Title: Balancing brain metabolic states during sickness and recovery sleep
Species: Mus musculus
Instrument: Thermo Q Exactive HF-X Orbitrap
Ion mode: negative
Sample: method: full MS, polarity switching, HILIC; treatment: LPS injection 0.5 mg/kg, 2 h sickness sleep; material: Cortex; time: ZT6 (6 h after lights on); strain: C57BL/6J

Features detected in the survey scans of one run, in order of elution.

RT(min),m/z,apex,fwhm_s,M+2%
18.46,121.0291,4.0e6,25,-
18.46,138.0193,3.9e6,9,-
18.46,219.1749,3.5e6,54,-
18.46,89.0242,1.5e6,18,-
18.50,78.9588,3.0e6,14,-
18.50,112.0513,2.1e6,12,-
18.50,171.1387,1.4e6,23,-
18.50,234.9353,1.4e6,107,-
18.52,129.0918,2.4e6,16,-
18.52,84.0089,1.4e6,5,-
18.52,702.8481,6.7e5,119,-
18.54,174.9620,6.0e5,9,-
18.56,91.0219,4.6e6,7,-
18.56,174.9490,3.3e5,9,-
18.59,96.9693,2.3e6,14,-
18.61,94.9899,1.8e6,6,-
18.61,84.0089,1.5e6,9,-
18.61,176.9603,1.4e6,17,-
18.61,101.0241,7.4e5,32,-
18.63,143.1073,3.4e6,24,-
18.63,165.0404,9.9e5,26,-
18.63,372.8894,6.2e5,142,-
18.67,138.0193,3.6e6,7,-
18.67,94.9907,2.2e6,6,-
18.67,101.0241,7.1e5,9,-
18.74,73.0293,2.2e6,11,-
18.74,174.9526,8.5e5,20,-
18.74,174.9746,8.1e5,26,-
18.76,174.9518,9.4e5,24,-
18.78,112.0513,2.1e6,11,-
18.78,94.9901,2.1e6,16,-
18.78,179.0556,2.1e6,23,-
18.80,78.9589,2.8e6,12,-
18.80,129.0918,2.3e6,10,-
18.80,96.9693,2.3e6,7,-
18.80,234.9353,1.6e6,20,-
18.80,176.9604,1.3e6,8,-
18.82,121.0292,3.9e6,5,-
18.82,102.0558,7.9e5,26,-
18.84,84.0089,1.8e6,12,-
18.84,101.0241,8.2e5,11,-
18.89,174.9754,7.1e5,17,-
18.89,83.0249,5.5e5,12,-
18.91,143.1074,3.4e6,5,-
18.91,115.0397,9.8e5,132,-
18.91,109.0404,8.6e5,37,-
18.91,174.9381,7.9e5,28,-
18.93,138.0193,3.9e6,21,-
18.93,134.0469,1.8e6,26,-
18.93,93.0011,9.0e5,32,-
18.95,101.0605,4.5e6,28,-
18.95,121.0292,3.9e6,19,-
18.95,219.1749,3.8e6,38,-
18.95,94.9901,1.8e6,7,-
18.95,374.8778,1.7e6,98,3
18.95,94.9927,7.9e5,20,-
18.95,113.0353,3.4e5,73,-
18.97,93.0343,4.7e6,31,-
18.97,179.0556,2.9e6,8,-
18.97,96.9693,2.5e6,18,-
18.97,73.0293,2.4e6,10,-
18.97,112.0513,2.3e6,10,-
18.97,166.9933,1.4e6,33,-
18.97,550.8417,5.7e5,85,-
18.97,130.0506,4.3e5,29,-
18.99,392.8761,1.4e6,152,-
18.99,124.0400,3.3e5,33,-
19.01,133.0139,7.0e5,17,-
19.01,88.0402,5.3e5,17,-
19.03,234.9229,1.7e6,24,-
19.03,115.0397,9.2e5,17,-
19.04,102.0558,1.1e6,19,-
19.04,101.0241,8.3e5,22,-
19.04,121.0404,3.0e5,26,-
19.06,73.0293,2.3e6,7,-
19.06,94.9927,9.7e5,7,-
19.06,165.0404,8.0e5,6,-
19.06,132.0299,6.9e5,74,-
19.06,156.0299,6.5e5,30,-
19.06,146.0455,5.9e5,70,-
19.06,88.0402,5.5e5,50,-
19.10,94.9804,4.8e6,18,-
19.10,116.9282,1.6e6,7,-
19.10,166.9933,1.2e6,7,-
19.10,93.0011,9.4e5,36,-
19.10,112.0401,4.5e5,77,-
19.10,96.9598,3.3e5,19,-
19.10,136.0512,3.1e5,21,-
19.12,234.9229,2.7e6,6,-
19.12,106.0407,6.5e5,9,-
19.12,113.0241,3.5e5,102,-
19.14,138.0193,3.7e6,15,-
19.14,112.0513,2.6e6,10,-
19.14,134.0470,2.0e6,6,-
19.14,94.9928,9.6e5,14,-
19.16,157.1230,4.2e6,56,-
19.18,143.1074,3.4e6,15,-
19.18,196.9382,2.9e6,86,-
19.18,166.9933,1.2e6,33,-
19.18,212.9121,6.4e5,75,-
19.18,394.8837,3.7e5,20,-
19.20,129.0918,2.5e6,24,-
19.20,171.1388,1.5e6,19,-
19.20,330.9107,4.9e5,19,-
19.21,89.0242,1.3e6,10,-
19.25,157.1230,4.3e6,5,-
19.25,121.0292,4.2e6,14,-
19.25,234.9230,3.1e6,9,-
19.25,129.0918,2.5e6,5,-
19.25,252.9335,1.4e6,23,-
19.25,78.9589,9.2e5,9,-
19.25,339.1992,3.4e5,17,-
19.25,312.9002,3.1e5,19,-
19.27,87.0449,3.3e6,11,-
19.27,112.0514,2.8e6,5,-
19.27,96.9694,2.3e6,5,-
19.27,135.9447,4.4e5,10,-
19.27,131.0346,3.0e5,80,-
19.29,73.0294,2.6e6,20,-
19.29,102.0558,1.0e6,61,-
19.31,134.0469,2.1e6,14,-
19.33,157.1231,4.5e6,6,-
19.33,265.1474,1.5e6,18,-
19.33,325.1837,6.8e5,18,-
19.33,311.1681,6.6e5,17,-
19.33,170.9966,4.3e5,39,-
19.35,233.1907,3.2e5,10,-
19.37,116.9283,3.5e6,16,-
19.37,205.1594,6.0e5,13,-
19.39,138.0194,3.7e6,11,-
19.39,129.0919,2.6e6,11,-
19.39,84.0089,1.5e6,51,-
19.39,248.9729,1.1e6,10,-
19.39,78.9589,7.7e5,7,-
19.39,101.0242,7.1e5,5,-
19.40,96.9694,2.5e6,15,-
19.40,105.9357,4.7e5,18,-
19.44,157.1231,4.5e6,6,-
19.44,172.9575,7.4e5,54,-
19.44,101.0242,6.8e5,5,-
19.50,121.0293,4.2e6,8,-
19.50,143.1075,3.5e6,14,-
19.50,87.0450,3.4e6,6,-
19.50,165.0405,9.7e5,24,-
19.52,132.0299,5.9e5,124,-
19.54,78.9589,7.4e5,8,-
19.54,272.8827,5.4e5,46,-
19.54,141.0109,4.7e5,10,-
19.56,116.9283,4.4e6,14,-
19.56,117.9284,4.8e5,97,-
19.56,195.9054,4.0e5,51,-
19.59,93.0343,4.5e6,9,-
19.61,87.0449,3.6e6,8,-
19.61,73.0293,2.6e6,9,-
19.61,194.9054,2.6e6,32,-
19.61,96.9694,2.5e6,21,-
19.61,179.0557,1.7e6,5,-
19.63,78.9589,7.3e5,52,-
19.67,101.0605,4.5e6,21,-
19.67,121.0291,4.3e6,5,-
19.67,138.0193,3.6e6,14,-
19.69,174.0404,2.5e6,14,-
19.69,165.0404,9.1e5,11,-
19.69,351.3104,7.4e5,47,-
19.75,179.0557,1.7e6,8,-
19.75,166.9933,1.1e6,6,-
19.77,143.1074,3.7e6,9,-
19.77,106.0408,1.1e6,9,-
19.79,112.0513,2.7e6,21,-
19.79,165.0404,9.1e5,6,-
19.79,95.9799,4.5e5,45,-
19.84,138.0193,3.6e6,9,-
19.84,194.9054,2.2e6,45,-
19.84,135.9447,1.7e6,55,-
19.84,179.0557,1.6e6,31,-
19.84,115.0398,9.2e5,39,-
19.84,233.8712,6.4e5,39,-
19.84,137.9402,6.4e5,82,-
19.88,93.0344,4.4e6,6,-
19.88,174.0404,3.1e6,14,-
19.92,93.0343,4.7e6,21,-
19.92,101.0605,4.5e6,13,-
19.92,121.0292,4.4e6,26,-
19.92,89.0242,1.5e6,58,-
19.94,112.9853,7.6e5,5,-
19.98,116.9282,3.7e6,50,-
19.98,84.0089,1.3e6,16,-
20.01,112.0514,2.8e6,9,-
20.01,96.9694,2.5e6,62,-
20.01,165.0404,9.5e5,25,-
20.03,166.9933,1.1e6,21,-
20.05,106.0408,1.4e6,5,-
20.11,138.0193,3.6e6,29,-
20.11,129.0918,2.8e6,52,-
20.11,151.0397,7.0e5,61,-
20.13,93.0011,8.8e5,7,-
20.15,143.1074,3.8e6,18,-
20.15,73.0293,2.8e6,39,-
20.19,121.0292,4.4e6,11,-
20.19,174.0403,3.9e6,23,-
